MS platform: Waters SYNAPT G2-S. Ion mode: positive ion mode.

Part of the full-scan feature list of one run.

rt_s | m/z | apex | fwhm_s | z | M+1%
709 | 443.3123 | 4.7e4 | 18 | 1 | 30
709 | 511.3051 | 4.1e4 | 18 | 1 | 32
709 | 393.2776 | 3.9e4 | 18 | - | -
709 | 633.3534 | 3.8e4 | 18 | 1 | 41
709 | 657.3576 | 3.0e4 | 34 | 1 | 36
709 | 447.3077 | 2.9e4 | 30 | - | -
709 | 367.2984 | 2.3e4 | 18 | - | -
709 | 281.2254 | 1.7e4 | 18 | - | -
709 | 585.3329 | 1.7e4 | 34 | - | -
713 | 615.3491 | 7.5e4 | 18 | - | -
713 | 359.2182 | 4.0e4 | 18 | - | -
713 | 443.2768 | 1.9e4 | 30 | - | -
718 | 613.3344 | 1.1e5 | 21 | 1 | 38
718 | 441.3369 | 4.2e4 | 16 | 1 | 18
718 | 653.3264 | 4.1e4 | 21 | 1 | 36
718 | 611.3191 | 4.0e4 | 16 | - | -
718 | 839.4558 | 3.9e4 | 21 | - | -
718 | 439.3183 | 3.4e4 | 57 | - | -
718 | 839.6565 | 3.1e4 | 16 | - | -
718 | 839.2555 | 2.9e4 | 21 | 1 | 24
718 | 475.1380 | 2.4e4 | 39 | 1 | 40
718 | 485.3226 | 2.4e4 | 34 | 1 | 34
718 | 839.8567 | 2.3e4 | 16 | - | -
721 | 119.0861 | 3.8e5 | 18 | - | -
721 | 495.3052 | 2.7e4 | 18 | 1 | 29
721 | 427.2823 | 2.2e4 | 21 | - | -
725 | 268.2633 | 9.5e5 | 16 | - | -
725 | 393.3080 | 4.9e5 | 16 | - | -
725 | 341.3041 | 9.5e4 | 48 | 1 | 21
725 | 650.3870 | 9.2e4 | 18 | - | -
725 | 623.3141 | 7.5e4 | 43 | 1 | 31
725 | 583.3215 | 7.1e4 | 43 | 1 | 34
725 | 476.2810 | 4.5e4 | 12 | 1 | 31
725 | 417.3368 | 1.8e4 | 30 | - | -
725 | 492.3061 | 1.7e4 | 25 | - | -
725 | 212.9700 | 1.6e4 | 43 | - | -
730 | 466.2967 | 1.1e5 | 12 | - | -
730 | 780.5486 | 8.9e4 | 39 | 1 | 42
730 | 504.3118 | 2.7e4 | 21 | - | -
730 | 357.1689 | 1.6e4 | 39 | - | -
